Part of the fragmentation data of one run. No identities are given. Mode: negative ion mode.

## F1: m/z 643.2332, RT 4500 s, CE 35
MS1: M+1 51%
strong (>30%): 567.288 599.400 611.272
medium (5-30%): 598.746 624.535 625.494
weak (<5%): 401.174 523.219 571.426 614.924

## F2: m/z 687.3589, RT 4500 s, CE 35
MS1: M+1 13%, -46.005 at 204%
strong (>30%): 641.274 643.092 644.005 670.499
medium (5-30%): 239.128 279.330 370.977 389.460 415.084 447.270 507.413 508.672 527.396 549.718 550.469 589.936 599.462 605.065 623.465 635.274 641.966 651.267 652.805 666.607 667.856 669.669
weak (<5%): 579.217 587.476 602.720

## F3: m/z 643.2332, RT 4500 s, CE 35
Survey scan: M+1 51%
strong (>30%): 568.421 599.432 600.436 611.282 612.386
medium (5-30%): 567.274 625.506
weak (<5%): 433.426 598.356 615.453 626.291

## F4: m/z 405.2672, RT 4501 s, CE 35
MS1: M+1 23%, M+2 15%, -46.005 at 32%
strong (>30%): 359.288
medium (5-30%): 341.329 387.368
weak (<5%): 361.226

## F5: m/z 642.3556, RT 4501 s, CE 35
strong (>30%): 566.386 598.397 610.286 624.340
medium (5-30%): 211.172 400.350 448.151 522.331 546.256
weak (<5%): 383.224 387.448 447.411 482.425 493.125 547.266 562.326 567.195 570.114 599.277 614.063

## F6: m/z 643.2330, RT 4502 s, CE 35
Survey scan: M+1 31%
strong (>30%): 567.330 599.329 611.232
medium (5-30%): 566.420 598.571 610.120 624.393
weak (<5%): 523.305 625.469

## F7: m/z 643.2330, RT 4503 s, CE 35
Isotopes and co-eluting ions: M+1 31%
strong (>30%): 568.374 600.422 611.439 612.309
medium (5-30%): 567.348 599.528 625.389
weak (<5%): 524.358 626.460

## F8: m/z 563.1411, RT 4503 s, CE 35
strong (>30%): 269.096
medium (5-30%): 431.213
weak (<5%): 311.084 413.221 443.307 545.243

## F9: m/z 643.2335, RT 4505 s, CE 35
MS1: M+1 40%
strong (>30%): 567.306 568.297 599.328 600.347 611.429 612.354
weak (<5%): 433.278 524.338 625.457 626.246

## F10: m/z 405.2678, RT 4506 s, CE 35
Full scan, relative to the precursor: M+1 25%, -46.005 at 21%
strong (>30%): 341.316 359.275
medium (5-30%): 387.276
weak (<5%): 362.293

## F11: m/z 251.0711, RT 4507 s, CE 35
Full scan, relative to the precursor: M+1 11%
strong (>30%): 207.150 208.198 223.132 233.053
medium (5-30%): 146.132 148.924 179.062 180.126 186.958 191.044 193.178 209.217 220.809 222.073 224.144 234.973
weak (<5%): 104.903 108.919 241.009

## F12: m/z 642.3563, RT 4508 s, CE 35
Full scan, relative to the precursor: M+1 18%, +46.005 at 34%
strong (>30%): 566.399 598.319 610.347 624.616
medium (5-30%): 211.232 528.266 567.457 596.322 623.968
weak (<5%): 292.359 433.026 497.351 545.255 588.139

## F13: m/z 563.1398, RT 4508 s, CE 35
strong (>30%): 269.138
medium (5-30%): 431.243 443.259
weak (<5%): 311.127

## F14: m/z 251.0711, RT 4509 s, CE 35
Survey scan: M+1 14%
strong (>30%): 222.041 223.124
medium (5-30%): 96.856 140.158 149.146 167.185 179.054 180.042 205.119 218.088 224.101 233.107
weak (<5%): 193.162

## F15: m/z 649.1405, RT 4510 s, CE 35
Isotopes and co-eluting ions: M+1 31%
strong (>30%): 605.225
medium (5-30%): 602.927 631.446
weak (<5%): 275.284 313.296 327.236 449.485 564.579 572.397 603.766 612.537 616.669 639.686

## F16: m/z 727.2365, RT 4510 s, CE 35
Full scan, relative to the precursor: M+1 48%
strong (>30%): 501.252 551.276 666.585
medium (5-30%): 207.259 327.262 345.323 353.074 371.212 395.122 408.942 503.379 519.260 533.227 643.338 681.471 683.253 695.192 708.956 711.727
weak (<5%): 297.078 323.200 446.196 457.085 463.392 475.235 515.204 518.587 574.341 605.633 606.530 612.642 631.463 667.536 680.383 683.968 709.769

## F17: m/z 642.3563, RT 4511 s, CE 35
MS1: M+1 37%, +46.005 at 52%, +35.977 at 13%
strong (>30%): 566.374 598.413 610.251 624.502
medium (5-30%): 596.303 623.505
weak (<5%): 211.231 388.199 546.344 611.171 627.182

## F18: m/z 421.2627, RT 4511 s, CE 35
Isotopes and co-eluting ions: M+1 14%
strong (>30%): 339.308 357.221 375.069 377.302 403.013
medium (5-30%): 185.173 252.897 321.207 359.074 363.327
weak (<5%): 123.017 171.107 190.986 227.152 231.253 293.111 301.349 307.312 313.176 316.308 335.337 355.152 391.230 392.904 397.014

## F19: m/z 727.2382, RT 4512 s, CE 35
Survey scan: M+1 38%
strong (>30%): 501.233 551.367
medium (5-30%): 297.288 309.370 341.227 351.158 353.221 371.086 395.237 457.381 503.343 515.343 519.228 547.250 666.453 681.466 683.391 709.310
weak (<5%): 256.266 282.147 311.291 325.321 339.316 340.345 355.132 409.028 409.667 417.335 489.405 533.303 537.484 638.998 643.215 680.399

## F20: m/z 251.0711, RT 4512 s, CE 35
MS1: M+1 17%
strong (>30%): 207.120 208.224 222.080 223.179
medium (5-30%): 89.008 125.164 155.093 160.986 178.092 179.036 181.126 183.204 192.994 205.949 209.112 214.911 224.125 237.256
weak (<5%): 138.000 163.180 167.040 194.234 219.250

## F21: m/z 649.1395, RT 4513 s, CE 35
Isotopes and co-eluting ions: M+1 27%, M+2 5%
strong (>30%): 605.324
medium (5-30%): 272.887 631.307 640.179
weak (<5%): 337.024 347.246 380.973 424.405 469.400 515.185 520.263 525.274 587.541 603.210 612.454

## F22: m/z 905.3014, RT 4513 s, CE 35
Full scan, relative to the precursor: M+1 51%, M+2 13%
strong (>30%): 875.315 887.317
weak (<5%): 353.369 555.567 595.096 711.022 769.518 886.605

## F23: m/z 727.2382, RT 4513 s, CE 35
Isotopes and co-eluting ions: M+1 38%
strong (>30%): 501.216 551.201
medium (5-30%): 341.202 351.198 353.109 355.337 371.272 395.240 457.208 489.368 502.262 515.250 519.315 520.301 533.288 537.277 552.234 683.190 709.347 710.455
weak (<5%): 206.971 256.202 309.093 311.234 325.186 339.193 396.168 409.298 458.309 490.332 503.266 516.176 534.351 681.535 684.302 712.246

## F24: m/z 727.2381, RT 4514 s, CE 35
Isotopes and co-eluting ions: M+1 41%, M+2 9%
strong (>30%): 501.213 551.211
medium (5-30%): 341.360 353.162 371.244 395.128 457.245 515.381 519.240 533.261 537.402 666.576 683.438 709.245
weak (<5%): 207.201 255.086 256.279 294.346 295.343 325.295 340.374 385.329 415.197 489.124 503.306 643.226 679.686 680.589

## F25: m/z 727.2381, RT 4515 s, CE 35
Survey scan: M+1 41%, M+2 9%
strong (>30%): 501.260 551.228
medium (5-30%): 256.244 297.273 341.294 353.151 371.094 395.304 409.194 457.253 489.274 502.274 515.437 519.279 520.280 533.325 537.242 552.366 683.330 684.392 709.279 710.334
weak (<5%): 279.076 294.200 296.178 311.300 323.919 340.194 354.338 355.260 369.062 396.417 516.297 534.059 643.095 695.285

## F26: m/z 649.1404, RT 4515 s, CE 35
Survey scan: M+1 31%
strong (>30%): 605.258
medium (5-30%): 517.773 564.917 573.720 600.844 603.081 631.334
weak (<5%): 293.180 329.294 375.187 447.211 513.180 545.197 570.966 581.506 585.465 621.378 643.584

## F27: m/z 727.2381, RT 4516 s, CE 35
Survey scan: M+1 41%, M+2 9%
strong (>30%): 501.206 502.297 552.217
medium (5-30%): 341.249 342.127 354.091 355.276 371.174 395.249 396.268 409.233 503.353 516.279 519.203 520.321 533.136 534.100 538.286 551.192 553.387 684.294 710.208 711.269
weak (<5%): 255.128 280.049 324.021 339.189 372.112 410.229 418.057 457.315 458.236 490.253 517.206 537.455 644.591

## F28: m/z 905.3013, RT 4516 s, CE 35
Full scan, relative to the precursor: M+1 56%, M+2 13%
strong (>30%): 875.328 887.249
medium (5-30%): 858.420
weak (<5%): 323.025 534.800 803.434 819.579 849.452 863.736 873.667 875.980 880.708 888.048 890.107 896.289

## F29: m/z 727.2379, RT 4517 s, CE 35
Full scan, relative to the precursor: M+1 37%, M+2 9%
strong (>30%): 501.220 551.271
medium (5-30%): 311.149 341.306 353.266 371.197 395.257 457.208 489.232 502.270 515.287 519.236 533.195 537.226 552.359 683.311 709.237
weak (<5%): 296.228 297.091 327.299 339.270 340.227 342.245 351.232 354.234 372.103 396.287 409.095 503.362 516.251 520.375 534.211 538.332 603.305 684.362 710.365

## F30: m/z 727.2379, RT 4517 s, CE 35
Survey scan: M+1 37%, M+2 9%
strong (>30%): 501.295 502.221 551.402 552.268
medium (5-30%): 341.209 342.205 353.215 371.085 372.055 395.199 396.272 409.213 458.318 503.223 516.260 519.183 520.199 534.310 538.280 553.336 684.382 710.306
weak (<5%): 254.999 297.061 312.109 340.338 352.383 354.276 355.364 410.236 489.292 521.302 533.192 537.377 644.247 711.307

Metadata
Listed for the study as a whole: Petroselinum crispum, blank sample
Mass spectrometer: LTQ-FT (Thermo Fisher Scientific)
This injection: cultivar: Paramount; organism: Petroselinum crispum; tissue: shoot
Title: LC-MS analysis of parsley
